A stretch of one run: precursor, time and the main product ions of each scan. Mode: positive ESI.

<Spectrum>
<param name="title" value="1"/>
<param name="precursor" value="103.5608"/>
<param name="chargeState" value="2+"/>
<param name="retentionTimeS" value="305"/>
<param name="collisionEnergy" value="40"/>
<mz_array>58.0661 60.0815 61.0849 62.0243 62.5253 71.0295 71.5302 72.0282 80.0354 80.5358 82.0141 82.5376 83.0155 84.0121 100.0246 101.0258 102.0225 118.0354</mz_array>
<intensity_array>4 5 5 29 5 100 20 13 8 5 24 5 4 4 36 6 4 4</intensity_array>
</Spectrum>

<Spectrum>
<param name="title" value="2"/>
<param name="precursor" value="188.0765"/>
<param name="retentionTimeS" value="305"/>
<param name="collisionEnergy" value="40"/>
<mz_array>68.9826 82.0141 86.9930 87.9944 100.0248 105.0034 110.0084 118.0652 123.0129 128.0190 129.0406 146.0316 146.0603 147.0500 165.0622 170.0651</mz_array>
<intensity_array>56 2 100 2 2 73 6 3 5 11 5 5 7 41 6 2</intensity_array>
</Spectrum>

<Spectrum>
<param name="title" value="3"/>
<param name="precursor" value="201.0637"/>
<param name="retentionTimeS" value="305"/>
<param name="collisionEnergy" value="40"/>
<mz_array>58.9540 76.9642 98.9784 99.9802 116.9886 117.0397 117.9903 118.0648 119.0720 134.9987 136.0003 137.0221 144.9839 155.0461 156.0384 162.9932 172.9787 190.9884</mz_array>
<intensity_array>9 24 8 20 8 8 39 12 12 7 12 6 6 29 100 11 9 26</intensity_array>
</Spectrum>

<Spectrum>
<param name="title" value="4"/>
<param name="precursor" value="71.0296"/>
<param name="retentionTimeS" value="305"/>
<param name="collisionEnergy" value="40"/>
<mz_array>55.0547 57.0577 58.3703 62.0243 62.5248 63.4588 71.0296</mz_array>
<intensity_array>40 12 4 34 5 3 100</intensity_array>
</Spectrum>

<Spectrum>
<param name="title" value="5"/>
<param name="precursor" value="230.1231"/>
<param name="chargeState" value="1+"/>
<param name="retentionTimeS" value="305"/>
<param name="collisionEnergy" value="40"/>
<mz_array>55.0476 68.9828 84.9598 86.9932 87.9936 97.9493 100.0234 105.0035 110.0088 128.0188 129.0406 147.0496 148.0523 165.0609 170.0664 189.0961 217.1849</mz_array>
<intensity_array>9 61 10 85 14 10 11 56 18 64 13 100 15 20 26 12 10</intensity_array>
</Spectrum>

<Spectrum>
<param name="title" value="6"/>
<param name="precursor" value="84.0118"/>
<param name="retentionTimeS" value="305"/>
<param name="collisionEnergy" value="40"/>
<mz_array>53.0027 56.0500 56.0582 63.0230 72.0283 81.0336 84.0115</mz_array>
<intensity_array>4 3 4 45 100 5 13</intensity_array>
</Spectrum>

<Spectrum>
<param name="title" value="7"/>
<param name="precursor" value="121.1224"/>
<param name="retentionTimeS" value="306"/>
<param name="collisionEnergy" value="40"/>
<mz_array>65.0389 91.0542 93.0701 104.0574 107.0723</mz_array>
<intensity_array>54 53 100 98 61</intensity_array>
</Spectrum>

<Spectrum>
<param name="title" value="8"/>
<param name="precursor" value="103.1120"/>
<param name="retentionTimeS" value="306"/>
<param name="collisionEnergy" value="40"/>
<mz_array>58.0657 60.0811 61.0847 62.0243 71.0295 80.0350 82.0141 83.0156 95.0494 100.0245 101.0251</mz_array>
<intensity_array>3 4 4 35 100 7 31 3 2 33 3</intensity_array>
</Spectrum>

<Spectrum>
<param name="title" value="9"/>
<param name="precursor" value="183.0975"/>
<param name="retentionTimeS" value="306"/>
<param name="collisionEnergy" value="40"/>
<mz_array>56.9425 58.9983 72.9375 77.0393 82.0141 95.0494 97.9687 99.0289 100.0244 101.9770 105.0336 106.0370 113.9638 117.0392 119.0546 119.9877 140.0557 141.9584</mz_array>
<intensity_array>6 10 6 5 16 6 6 8 20 4 100 5 28 13 8 10 6 6</intensity_array>
</Spectrum>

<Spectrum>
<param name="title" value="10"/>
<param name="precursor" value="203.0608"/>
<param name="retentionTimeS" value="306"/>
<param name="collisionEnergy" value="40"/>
<mz_array>58.9982 60.9512 78.9616 82.0138 99.0291 101.0259 101.9772 117.0394 119.0545 119.9878 137.9980 139.0187 157.0405 157.0706 162.0329 164.9910 179.9895 192.9848</mz_array>
<intensity_array>18 25 58 12 12 15 51 28 16 100 34 11 43 15 15 11 15 19</intensity_array>
</Spectrum>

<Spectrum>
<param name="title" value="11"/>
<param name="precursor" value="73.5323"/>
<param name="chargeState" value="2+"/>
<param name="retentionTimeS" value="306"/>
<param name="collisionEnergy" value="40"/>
<mz_array>55.0547 56.0501 61.0108 62.0243 62.5250 63.0234 71.0295 71.5302 72.0283 80.0347 82.0141 91.0575 100.0245 101.0256</mz_array>
<intensity_array>6 3 3 35 6 2 100 17 13 4 14 7 19 2</intensity_array>
</Spectrum>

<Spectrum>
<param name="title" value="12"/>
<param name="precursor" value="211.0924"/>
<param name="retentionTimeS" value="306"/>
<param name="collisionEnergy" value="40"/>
<mz_array>68.9825 69.9838 70.0657 82.0144 86.9930 87.9939 100.0246 105.0034 110.0087 128.0191 129.0204 129.0406 147.0501 148.0517 151.0359 165.0612 170.0674 182.9568</mz_array>
<intensity_array>50 7 9 21 73 7 14 42 45 100 17 11 54 7 7 11 13 9</intensity_array>
</Spectrum>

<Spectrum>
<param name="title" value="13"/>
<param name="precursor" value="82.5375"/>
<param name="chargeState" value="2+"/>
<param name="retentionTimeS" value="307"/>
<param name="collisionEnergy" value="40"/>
<mz_array>55.0547 62.0243 62.5249 63.0229 71.0295 71.5301 72.0281 80.0349 100.0244 101.0254</mz_array>
<intensity_array>12 52 9 6 100 19 14 3 13 2</intensity_array>
</Spectrum>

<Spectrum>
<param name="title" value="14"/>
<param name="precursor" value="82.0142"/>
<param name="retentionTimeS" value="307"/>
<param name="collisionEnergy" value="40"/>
<mz_array>53.0190 55.0548 62.0243 71.0295 80.0348 82.0141</mz_array>
<intensity_array>2 8 58 100 3 15</intensity_array>
</Spectrum>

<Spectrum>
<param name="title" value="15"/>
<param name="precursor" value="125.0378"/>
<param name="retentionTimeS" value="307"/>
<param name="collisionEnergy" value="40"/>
<mz_array>64.9017 80.0260 80.0486 84.0117 84.9599 97.0954 98.1003 102.0219 102.9702 106.0727 107.0791 108.0451 120.0326 125.0386</mz_array>
<intensity_array>6 5 6 37 100 6 5 68 6 28 22 7 12 8</intensity_array>
</Spectrum>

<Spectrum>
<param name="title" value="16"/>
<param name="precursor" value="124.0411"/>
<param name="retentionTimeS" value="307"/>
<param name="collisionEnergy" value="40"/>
<mz_array>55.9397 79.0542 80.0139 83.0151 84.0117 98.1022 100.0250 101.0257 102.0222 105.0667 106.0734 107.0802 119.0186 119.0364 120.0327 124.0395</mz_array>
<intensity_array>10 9 8 56 72 9 22 89 100 14 45 29 15 17 21 69</intensity_array>
</Spectrum>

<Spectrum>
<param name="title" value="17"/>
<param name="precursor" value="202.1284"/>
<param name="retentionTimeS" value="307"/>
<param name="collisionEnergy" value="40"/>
<mz_array>58.9983 78.9616 82.0140 99.0290 100.0246 101.9772 117.0400 117.9898 118.0649 118.9901 119.0552 119.0732 119.9880 137.9981 156.0384 157.0413 157.0716 191.9894</mz_array>
<intensity_array>11 9 5 7 5 8 11 4 11 6 6 10 15 4 100 6 5 5</intensity_array>
</Spectrum>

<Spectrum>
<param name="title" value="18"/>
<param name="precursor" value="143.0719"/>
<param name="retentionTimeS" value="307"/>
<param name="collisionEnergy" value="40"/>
<mz_array>51.0289 58.9982 59.9991 60.9511 60.9959 84.0117 98.0958 101.0260 101.9774 102.0222 118.0415 119.0368 119.9875 137.9985</mz_array>
<intensity_array>8 10 23 64 29 16 11 26 33 17 14 24 100 33</intensity_array>
</Spectrum>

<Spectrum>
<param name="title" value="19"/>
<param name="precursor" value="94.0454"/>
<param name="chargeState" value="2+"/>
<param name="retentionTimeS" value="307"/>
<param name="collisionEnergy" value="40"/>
<mz_array>62.0243 62.5249 63.0230 71.0295 71.5301 72.0282 73.5322 80.0349 82.0141 82.5374 100.0245</mz_array>
<intensity_array>61 10 8 100 20 15 2 2 10 3 9</intensity_array>
</Spectrum>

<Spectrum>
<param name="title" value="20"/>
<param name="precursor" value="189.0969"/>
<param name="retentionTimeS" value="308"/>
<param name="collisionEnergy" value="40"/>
<mz_array>68.9826 69.9834 86.9930 87.9938 105.0034 106.0041 123.0136 129.0402 147.0499 148.0514 165.0603</mz_array>
<intensity_array>53 6 100 13 76 9 5 3 35 5 5</intensity_array>
</Spectrum>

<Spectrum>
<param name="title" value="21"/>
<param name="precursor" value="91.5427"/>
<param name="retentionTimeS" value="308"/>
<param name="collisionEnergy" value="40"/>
<mz_array>56.9412 62.0242 65.0391 66.0221 71.0292 72.0279 73.0472 80.0369 82.0141</mz_array>
<intensity_array>8 23 29 13 41 11 100 21 83</intensity_array>
</Spectrum>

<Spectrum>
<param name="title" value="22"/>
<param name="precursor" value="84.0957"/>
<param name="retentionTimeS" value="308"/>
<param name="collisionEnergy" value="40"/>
<mz_array>53.0030 55.0550 56.0503 56.0581 63.0230 71.0299 72.0282 81.0339</mz_array>
<intensity_array>3 2 3 3 38 3 100 3</intensity_array>
</Spectrum>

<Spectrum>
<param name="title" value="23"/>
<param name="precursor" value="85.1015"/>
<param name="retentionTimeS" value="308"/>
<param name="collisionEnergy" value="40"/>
<mz_array>56.9656 68.0842 69.0706 71.9522</mz_array>
<intensity_array>86 36 100 57</intensity_array>
</Spectrum>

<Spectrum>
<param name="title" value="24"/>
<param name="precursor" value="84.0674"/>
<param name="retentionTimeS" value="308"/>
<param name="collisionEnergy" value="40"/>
<mz_array>53.0027 55.0547 56.0499 56.0581 63.0230 72.0282 81.0335</mz_array>
<intensity_array>3 3 3 3 41 100 3</intensity_array>
</Spectrum>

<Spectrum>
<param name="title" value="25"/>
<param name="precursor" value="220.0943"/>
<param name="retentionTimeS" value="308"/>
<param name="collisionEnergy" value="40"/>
<mz_array>58.9540 76.9643 77.9648 94.9750 99.9797 117.9905 136.0000 137.0213 155.0316 160.0366 164.9921 178.0484 191.9878 192.9883 201.9742 202.8164 202.9724 205.1584</mz_array>
<intensity_array>26 100 11 11 29 54 22 31 35 14 10 16 21 21 27 8 28 29</intensity_array>
</Spectrum>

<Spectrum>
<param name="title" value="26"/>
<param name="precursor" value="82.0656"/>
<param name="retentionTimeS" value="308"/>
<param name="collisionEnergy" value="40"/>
<mz_array>55.0548 62.0243 71.0295 80.0348</mz_array>
<intensity_array>9 54 100 2</intensity_array>
</Spectrum>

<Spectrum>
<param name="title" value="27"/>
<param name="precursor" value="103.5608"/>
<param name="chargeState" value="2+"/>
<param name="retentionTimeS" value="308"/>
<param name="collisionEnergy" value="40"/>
<mz_array>58.0660 60.0813 61.0849 62.0243 62.5251 63.0232 71.0295 71.5303 72.0281 80.0352 82.0141 82.5377 83.0155 84.0115 100.0246 101.0252 102.0229 118.0350</mz_array>
<intensity_array>3 4 4 41 6 4 100 16 11 8 31 6 4 2 34 6 3 4</intensity_array>
</Spectrum>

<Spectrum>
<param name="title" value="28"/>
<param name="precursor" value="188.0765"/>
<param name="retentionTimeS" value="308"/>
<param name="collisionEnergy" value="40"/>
<mz_array>68.9826 82.0150 86.9930 100.0259 105.0034 110.0079 118.0668 123.0151 128.0192 129.0414 144.0807 146.0327 146.0616 147.0501 165.0620 188.0727</mz_array>
<intensity_array>56 3 100 3 79 5 3 6 12 4 2 6 7 42 6 3</intensity_array>
</Spectrum>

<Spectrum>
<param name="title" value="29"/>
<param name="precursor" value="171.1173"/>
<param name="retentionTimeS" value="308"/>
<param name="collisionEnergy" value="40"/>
<mz_array>68.9826 69.9834 70.9800 83.0149 84.0116 86.9930 87.9939 88.9903 105.0033 106.0043 107.0007 111.0099 112.0061 125.1121 129.0203 130.0167 148.0516 149.0474</mz_array>
<intensity_array>28 60 60 20 16 43 100 88 31 67 66 24 21 56 60 54 21 18</intensity_array>
</Spectrum>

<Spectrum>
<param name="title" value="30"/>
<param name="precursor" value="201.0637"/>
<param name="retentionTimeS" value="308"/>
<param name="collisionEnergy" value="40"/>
<mz_array>58.9537 58.9983 76.9643 98.9777 99.9798 116.9882 117.0392 117.9903 118.0651 118.9915 119.0727 136.0002 155.0474 156.0384 162.9927 172.9770 178.0479 190.9886</mz_array>
<intensity_array>14 7 24 6 25 6 10 45 11 6 11 14 27 100 8 7 6 17</intensity_array>
</Spectrum>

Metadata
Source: Homo sapiens
Acquired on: Thermo Q Exactive HF-X Orbitrap
Sample: material: gastric cancer cells; method: positive ion mode; strain: SNU-668 Erastin-resistant; genotype: non-targeting control shRNA; sample source: NC6; chromatography: Reversed phase; ACQUITY UPLC HSS T3 (100 x 2.1 mm, 1.8 µm)
Study: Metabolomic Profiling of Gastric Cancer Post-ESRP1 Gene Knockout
